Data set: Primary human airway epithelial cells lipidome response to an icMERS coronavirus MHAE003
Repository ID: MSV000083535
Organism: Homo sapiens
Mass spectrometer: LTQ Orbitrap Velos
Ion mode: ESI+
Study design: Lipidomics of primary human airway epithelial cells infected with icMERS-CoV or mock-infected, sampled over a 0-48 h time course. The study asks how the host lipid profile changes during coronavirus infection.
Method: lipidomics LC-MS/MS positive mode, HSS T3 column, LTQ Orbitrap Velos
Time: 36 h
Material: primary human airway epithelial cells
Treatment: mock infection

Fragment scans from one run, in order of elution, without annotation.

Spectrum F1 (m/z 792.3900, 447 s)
605.6791 ... 9
606.7103 ... 26
607.6458 ... 100
694.7325 ... 5
711.6375 ... 9
718.5928 ... 6
732.5129 ... 7
756.4882 ... 4
760.5101 ... 7
774.5532 ... 17
775.5376 ... 7

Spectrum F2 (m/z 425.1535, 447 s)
277.2222 ... 47
278.2562 ... 100
279.2469 ... 27
289.1283 ... 30
308.3513 ... 19
309.3120 ... 30
323.2109 ... 16
326.2147 ... 14
337.3504 ... 19
351.2985 ... 23
365.3463 ... 29
367.3305 ... 14
379.3494 ... 34
380.2909 ... 34
393.2891 ... 15
406.4631 ... 28
407.3271 ... 88
408.4256 ... 21

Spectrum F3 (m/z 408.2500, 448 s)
308.2100 ... 100
334.2257 ... 6
362.2670 ... 11
363.2106 ... 19
390.2995 ... 33
391.3150 ... 24

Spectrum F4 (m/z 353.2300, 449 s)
123.0699 ... 13
137.1096 ... 8
235.1170 ... 27
237.2062 ... 6
251.1122 ... 29
253.1973 ... 8
265.2023 ... 13
269.2223 ... 8
275.2183 ... 9
277.1674 ... 13
279.1975 ... 28
293.2255 ... 26
295.2121 ... 31
307.2184 ... 11
317.2482 ... 20
321.2518 ... 13
335.2682 ... 100
336.2812 ... 8

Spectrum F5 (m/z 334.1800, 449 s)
250.1185 ... 100
306.1811 ... 9
334.1763 ... 71

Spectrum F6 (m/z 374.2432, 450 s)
123.0694 ... 6
290.2424 ... 13
291.2097 ... 19
292.2363 ... 34
295.2208 ... 5
300.2507 ... 8
311.2337 ... 29
314.2764 ... 14
318.2448 ... 100
328.2857 ... 14
329.2319 ... 78
332.2743 ... 15
339.2594 ... 4
355.3481 ... 10
356.3008 ... 48
357.3130 ... 13

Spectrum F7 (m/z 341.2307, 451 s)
123.0823 ... 4
169.1417 ... 5
235.2586 ... 5
239.0906 ... 9
240.0859 ... 6
253.2221 ... 13
257.1216 ... 5
277.2290 ... 13
281.1854 ... 7
283.1788 ... 4
295.2503 ... 11
305.2288 ... 25
309.2024 ... 100
309.8539 ... 7
323.2380 ... 68
324.2529 ... 5

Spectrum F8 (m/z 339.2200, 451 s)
119.0491 ... 4
163.0726 ... 30
233.1509 ... 5
245.1508 ... 7
263.1615 ... 100
293.1718 ... 5
309.2032 ... 6

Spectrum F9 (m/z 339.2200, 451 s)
221.2096 ... 4
263.1964 ... 100
264.0359 ... 4
265.0778 ... 4
279.1671 ... 7
281.2487 ... 6
283.3032 ... 7
293.2071 ... 11
303.2682 ... 8
307.2213 ... 8
309.2340 ... 13
321.2178 ... 57
322.2054 ... 5

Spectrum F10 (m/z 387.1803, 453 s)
97.0638 ... 4
105.0596 ... 100
119.0186 ... 7
126.9821 ... 17
144.9829 ... 4
233.0637 ... 6
263.0648 ... 20
265.0886 ... 10
281.1164 ... 51

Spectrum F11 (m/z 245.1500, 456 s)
109.0636 ... 7
119.0414 ... 19
123.1512 ... 21
135.1239 ... 12
149.0565 ... 29
171.1640 ... 14
173.1041 ... 12
185.2142 ... 14
187.1007 ... 56
189.1256 ... 38
199.2549 ... 14
201.1300 ... 33
203.1664 ... 86
209.2378 ... 5
213.1270 ... 6
217.1608 ... 90
227.1972 ... 100
228.1515 ... 22

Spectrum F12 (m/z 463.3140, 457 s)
102.1118 ... 12
325.2913 ... 7
351.2779 ... 8
352.3496 ... 35
362.2065 ... 7
363.3330 ... 8
388.2669 ... 100
389.1556 ... 14
390.3028 ... 24
391.2300 ... 9
401.2318 ... 22
404.3445 ... 8
406.2651 ... 32
419.2742 ... 29
445.5016 ... 11
446.3555 ... 48
447.2533 ... 33
455.8306 ... 14

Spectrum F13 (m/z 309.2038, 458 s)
109.0090 ... 8
163.1446 ... 5
207.2267 ... 5
210.2226 ... 5
224.2789 ... 5
227.2804 ... 4
233.1964 ... 7
236.2834 ... 7
239.2555 ... 8
249.2328 ... 16
251.2905 ... 7
253.2472 ... 7
263.3312 ... 14
273.2680 ... 13
277.2357 ... 47
291.2220 ... 100

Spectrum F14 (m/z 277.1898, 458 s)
123.0806 ... 5
137.0960 ... 6
149.0234 ... 19
149.0597 ... 40
189.0908 ... 5
203.1183 ... 6
217.0859 ... 16
217.1227 ... 6
219.1742 ... 4
231.1380 ... 5
233.1511 ... 5
245.1510 ... 100
259.1323 ... 12
259.2057 ... 5

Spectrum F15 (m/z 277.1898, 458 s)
123.0732 ... 6
149.0197 ... 29
155.1290 ... 12
175.1765 ... 4
181.1340 ... 5
189.1337 ... 6
203.0166 ... 14
205.1617 ... 7
217.0579 ... 28
219.0875 ... 12
221.0732 ... 8
231.1083 ... 15
233.1740 ... 5
235.1892 ... 9
241.1673 ... 8
245.1369 ... 66
249.1604 ... 10
259.1311 ... 100

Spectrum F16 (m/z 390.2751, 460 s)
223.1985 ... 4
289.2472 ... 30
306.2506 ... 5
307.2452 ... 40
308.3072 ... 10
316.2731 ... 18
317.2554 ... 9
331.2676 ... 7
333.2316 ... 8
345.3650 ... 5
359.3255 ... 5
360.3787 ... 9
361.2857 ... 11
363.3640 ... 52
372.3388 ... 44
373.2912 ... 100
374.3127 ... 24

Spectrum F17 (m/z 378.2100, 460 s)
97.0654 ... 17
222.1489 ... 17
239.1987 ... 24
248.1267 ... 26
248.1629 ... 30
277.1912 ... 58
292.2014 ... 49
294.1375 ... 100
294.1828 ... 18
303.1923 ... 15
306.1817 ... 15
360.2149 ... 33
360.2632 ... 97

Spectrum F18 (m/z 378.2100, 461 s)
88.0778 ... 9
97.0735 ... 6
99.1268 ... 9
113.0936 ... 8
115.0822 ... 9
123.0506 ... 11
248.2517 ... 11
277.2620 ... 41
292.2298 ... 7
294.1803 ... 17
304.2766 ... 7
315.3075 ... 8
320.2063 ... 9
333.2766 ... 7
346.2760 ... 11
359.2928 ... 9
360.3002 ... 100
361.1896 ... 19

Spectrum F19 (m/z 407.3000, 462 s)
334.2123 ... 5
337.2671 ... 4
362.2250 ... 61
389.3055 ... 15
390.2806 ... 100
390.9376 ... 5

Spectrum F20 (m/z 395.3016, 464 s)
277.1609 ... 23
294.1542 ... 6
335.3097 ... 7
337.2635 ... 4
339.2401 ... 5
350.2338 ... 50
363.2341 ... 5
377.2729 ... 43
378.2776 ... 100
378.9143 ... 4

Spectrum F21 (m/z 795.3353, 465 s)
388.1501 ... 7
409.1662 ... 100
419.0742 ... 9
468.9214 ... 6
511.4211 ... 6
513.3932 ... 10
551.3992 ... 9
665.6710 ... 7
675.5359 ... 26
677.4696 ... 6
707.6493 ... 5
721.5270 ... 8
732.2954 ... 5
751.7877 ... 6
757.4451 ... 5
763.3541 ... 15
777.4135 ... 35
778.3767 ... 6

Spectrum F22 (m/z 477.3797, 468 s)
102.1023 ... 100
277.1308 ... 5
348.3419 ... 6
364.2962 ... 62
365.2713 ... 19
376.2476 ... 61
377.2765 ... 43
378.2344 ... 13
432.2823 ... 5
459.3776 ... 4

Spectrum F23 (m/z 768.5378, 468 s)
365.2598 ... 7
366.2644 ... 7
392.4375 ... 11
393.3820 ... 100
485.4238 ... 6
502.1075 ... 6
543.5974 ... 6
569.4177 ... 6
574.5851 ... 9
606.5840 ... 10
635.0919 ... 7
687.5736 ... 7
694.6855 ... 8
719.6716 ... 7
733.6479 ... 9
736.5078 ... 12
750.5999 ... 29
751.5781 ... 14

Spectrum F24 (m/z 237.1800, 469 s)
109.1008 ... 6
149.0959 ... 7
177.2007 ... 15
179.1494 ... 8
191.1821 ... 9
195.0500 ... 11
201.1935 ... 6
219.1610 ... 100
219.7710 ... 10

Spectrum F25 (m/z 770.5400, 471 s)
171.1008 ... 26
395.3266 ... 100
486.4538 ... 32
519.9910 ... 26
570.5454 ... 48
600.3853 ... 34
602.5034 ... 53
622.4926 ... 27
640.3030 ... 45
641.4079 ... 32
652.4513 ... 39
688.6093 ... 59
706.1919 ... 26
710.3352 ... 41
735.8083 ... 47
752.7506 ... 70
753.6738 ... 81
759.1428 ... 28

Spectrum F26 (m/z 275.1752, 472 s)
137.0980 ... 10
149.0595 ... 8
153.1207 ... 5
177.1435 ... 8
187.1210 ... 7
189.0848 ... 13
191.1576 ... 4
203.2272 ... 5
207.0758 ... 8
215.2243 ... 9
217.1044 ... 20
218.1281 ... 9
219.0752 ... 100
229.2277 ... 13
233.1320 ... 14
247.1909 ... 20
257.1718 ... 78
258.1592 ... 6

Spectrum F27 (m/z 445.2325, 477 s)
239.2468 ... 17
253.1966 ... 20
255.1990 ... 12
311.2405 ... 35
313.2606 ... 14
333.3730 ... 12
343.3141 ... 14
371.3171 ... 37
377.4229 ... 44
385.3058 ... 21
387.2728 ... 13
389.4022 ... 13
400.2972 ... 29
413.3613 ... 30
427.4114 ... 59
428.3321 ... 43
429.2475 ... 100
436.8681 ... 17

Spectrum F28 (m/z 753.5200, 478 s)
293.1772 ... 5
295.1783 ... 4
303.1742 ... 4
376.2591 ... 62
377.2629 ... 100
378.2652 ... 62
485.1712 ... 4
492.0638 ... 4

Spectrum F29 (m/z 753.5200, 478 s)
376.2735 ... 59
377.2827 ... 100
378.2888 ... 67

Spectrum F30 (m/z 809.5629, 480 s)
181.0353 ... 12
229.1917 ... 14
350.3146 ... 11
376.4383 ... 21
396.3701 ... 13
412.0063 ... 18
415.2310 ... 13
416.2758 ... 47
433.4449 ... 29
434.2888 ... 100
435.1638 ... 22
599.2738 ... 13
624.7530 ... 14
712.1006 ... 21
721.9893 ... 18
749.3804 ... 17
752.1547 ... 13
762.6128 ... 16

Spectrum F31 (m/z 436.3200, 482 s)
334.2238 ... 6
376.3674 ... 16
377.2432 ... 100
378.3335 ... 16
391.2824 ... 6
418.3081 ... 17
419.2400 ... 56

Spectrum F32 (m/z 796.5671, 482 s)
422.4373 ... 65
515.7780 ... 34
532.2719 ... 24
537.2708 ... 19
545.1968 ... 19
555.2919 ... 23
575.5300 ... 25
580.5152 ... 18
595.3187 ... 18
629.3353 ... 28
641.6812 ... 52
675.4862 ... 27
712.6176 ... 31
761.4863 ... 31
770.9940 ... 67
779.6891 ... 100
780.5164 ... 43
781.9086 ... 20

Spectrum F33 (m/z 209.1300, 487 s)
57.0509 ... 65
123.1403 ... 5
125.1181 ... 25
126.0060 ... 97
135.1365 ... 17
137.1431 ... 4
149.1424 ... 14
151.1741 ... 10
153.0838 ... 32
163.1344 ... 7
165.0143 ... 6
167.1247 ... 19
173.2186 ... 5
181.1501 ... 20
191.1095 ... 100
192.0329 ... 12

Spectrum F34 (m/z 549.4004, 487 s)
98.0965 ... 14
156.1384 ... 100
174.1489 ... 31
376.2597 ... 7

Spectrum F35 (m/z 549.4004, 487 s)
156.1113 ... 12
174.1256 ... 23
376.3099 ... 55
531.4308 ... 100

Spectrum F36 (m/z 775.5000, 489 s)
398.2782 ... 60
399.2695 ... 100
400.2460 ... 57
400.9330 ... 4

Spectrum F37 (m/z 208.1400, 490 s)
57.0328 ... 4
107.1169 ... 5
125.0780 ... 10
125.9998 ... 5
135.1349 ... 5
138.1121 ... 7
149.1680 ... 9
150.0428 ... 6
151.1826 ... 18
166.1932 ... 12
190.2368 ... 100

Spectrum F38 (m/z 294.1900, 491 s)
209.1158 ... 77
210.0987 ... 100
211.1078 ... 26
275.2022 ... 21
276.1995 ... 31

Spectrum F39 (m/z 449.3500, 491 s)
376.2595 ... 100
377.2631 ... 12
449.3485 ... 34

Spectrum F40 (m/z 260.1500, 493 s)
175.0867 ... 1
176.0948 ... 2
177.0788 ... 1
245.1290 ... 16
260.1514 ... 100

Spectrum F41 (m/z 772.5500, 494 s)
326.3146 ... 6
369.3840 ... 9
378.4033 ... 18
395.6800 ... 15
396.6802 ... 10
397.3399 ... 100
529.4808 ... 11
616.6940 ... 7
658.5448 ... 10
719.6569 ... 7
755.6395 ... 15
756.7935 ... 10

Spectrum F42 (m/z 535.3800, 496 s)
142.1225 ... 100
160.1331 ... 91
376.2594 ... 18

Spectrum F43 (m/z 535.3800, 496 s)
142.0602 ... 7
160.0850 ... 12
376.2765 ... 78
517.4233 ... 100

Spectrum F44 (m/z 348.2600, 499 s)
136.0618 ... 3
149.0600 ... 1
222.1242 ... 2
256.2623 ... 1
264.1344 ... 19
292.2021 ... 19
306.1813 ... 14
330.2039 ... 1
330.2525 ... 1
348.2643 ... 100

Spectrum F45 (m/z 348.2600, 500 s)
136.1212 ... 6
234.2415 ... 5
264.1369 ... 100
265.1100 ... 17
288.2526 ... 6
292.2378 ... 95
302.2312 ... 6
306.2047 ... 90
313.2949 ... 4
316.2576 ... 7
320.3071 ... 10
330.1795 ... 46
331.3120 ... 16

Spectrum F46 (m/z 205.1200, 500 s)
109.1382 ... 8
121.0998 ... 11
123.0677 ... 4
135.0407 ... 28
147.1944 ... 8
149.0568 ... 34
161.1658 ... 5
163.1114 ... 39
177.0989 ... 100
187.0941 ... 55

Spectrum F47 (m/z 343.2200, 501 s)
169.1371 ... 4
225.1953 ... 6
231.2163 ... 4
243.1872 ... 12
258.2473 ... 8
259.1906 ... 5
260.1512 ... 16
269.2708 ... 11
283.1787 ... 19
285.1857 ... 8
286.2296 ... 23
287.2455 ... 8
297.1753 ... 9
307.2838 ... 9
315.2924 ... 4
325.1667 ... 100
326.2513 ... 12
328.3148 ... 8

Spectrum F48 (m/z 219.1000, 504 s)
57.0675 ... 16
119.0655 ... 4
135.0560 ... 29
145.0952 ... 7
149.1048 ... 6
159.0531 ... 8
161.1232 ... 13
163.1473 ... 7
173.1710 ... 6
175.1428 ... 11
177.1555 ... 15
191.0747 ... 100
192.0875 ... 51
200.1413 ... 5
201.0830 ... 69
201.9213 ... 4

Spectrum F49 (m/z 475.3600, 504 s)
100.1123 ... 68
376.2599 ... 100
475.3631 ... 15

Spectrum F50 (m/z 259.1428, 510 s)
137.1084 ... 11
149.1029 ... 10
175.1257 ... 5
185.1888 ... 5
199.1214 ... 4
201.1147 ... 15
203.0440 ... 67
215.0553 ... 10
217.0684 ... 100
222.9046 ... 5
227.2490 ... 6
231.1813 ... 11
241.1515 ... 25
242.1595 ... 5
259.1417 ... 10

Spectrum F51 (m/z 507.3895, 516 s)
132.1219 ... 75
376.3250 ... 27
395.3372 ... 100
396.1400 ... 4
489.4017 ... 17

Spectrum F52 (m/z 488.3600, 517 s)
113.0733 ... 88
376.2922 ... 100
470.2242 ... 12
471.2742 ... 6

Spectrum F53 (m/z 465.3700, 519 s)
376.2774 ... 100
377.2531 ... 45
378.3343 ... 61
395.3417 ... 10
420.4231 ... 7
447.3167 ... 12

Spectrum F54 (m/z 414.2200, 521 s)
295.2316 ... 13
309.3391 ... 10
312.2224 ... 22
313.2596 ... 18
330.2394 ... 12
333.3087 ... 14
340.2913 ... 23
351.3134 ... 52
353.3358 ... 16
354.2708 ... 17
355.3269 ... 15
368.4143 ... 12
369.2747 ... 60
378.4380 ... 11
379.3449 ... 20
395.3539 ... 36
396.3256 ... 97
397.3198 ... 100

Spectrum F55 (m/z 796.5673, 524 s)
266.1160 ... 25
421.2765 ... 100
423.1942 ... 14
510.3745 ... 22
543.3890 ... 32
636.5602 ... 16
664.8402 ... 20
680.5419 ... 31
690.6730 ... 25
696.8903 ... 14
699.5337 ... 22
711.5165 ... 21
752.2335 ... 17
753.0919 ... 14
765.7213 ... 21
778.5724 ... 69
779.6666 ... 35
788.1499 ... 46

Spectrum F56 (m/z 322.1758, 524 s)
149.0670 ... 2
156.1899 ... 3
221.2120 ... 2
238.1581 ... 12
248.1923 ... 9
250.2481 ... 7
260.1682 ... 6
264.1950 ... 3
266.1913 ... 15
275.1280 ... 2
277.2188 ... 6
290.3075 ... 14
291.3422 ... 4
292.1994 ... 2
303.2473 ... 12
304.2165 ... 39
305.2436 ... 2
322.1772 ... 100

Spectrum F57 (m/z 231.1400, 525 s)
107.1186 ... 15
109.1007 ... 50
121.1328 ... 30
123.1464 ... 28
133.1150 ... 11
135.1209 ... 34
137.1566 ... 11
147.1086 ... 19
149.1841 ... 49
157.0673 ... 7
161.1430 ... 44
175.1248 ... 100
185.1391 ... 9
187.1958 ... 10
189.2050 ... 60
199.1751 ... 6
203.1424 ... 40
213.1113 ... 36

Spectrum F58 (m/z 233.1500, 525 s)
107.0493 ... 4
135.0805 ... 55
149.0598 ... 34
149.0963 ... 5
159.0804 ... 3
159.1169 ... 3
161.0962 ... 3
163.0753 ... 3
173.0962 ... 3
175.1119 ... 4
177.0912 ... 7
187.1118 ... 8
191.1068 ... 7
205.1224 ... 25
205.1588 ... 3
215.1063 ... 3
215.1432 ... 23
233.1538 ... 100

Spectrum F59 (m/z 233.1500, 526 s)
135.0668 ... 40
149.0789 ... 38
161.1152 ... 5
163.1826 ... 6
173.1140 ... 6
175.1218 ... 5
177.1275 ... 10
187.2001 ... 9
189.1927 ... 5
191.1488 ... 8
205.1503 ... 28
215.1425 ... 100
215.8161 ... 5

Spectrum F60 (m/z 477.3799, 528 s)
102.1197 ... 100
209.1366 ... 9
376.3805 ... 54
377.3560 ... 28
378.3476 ... 8
459.3514 ... 7
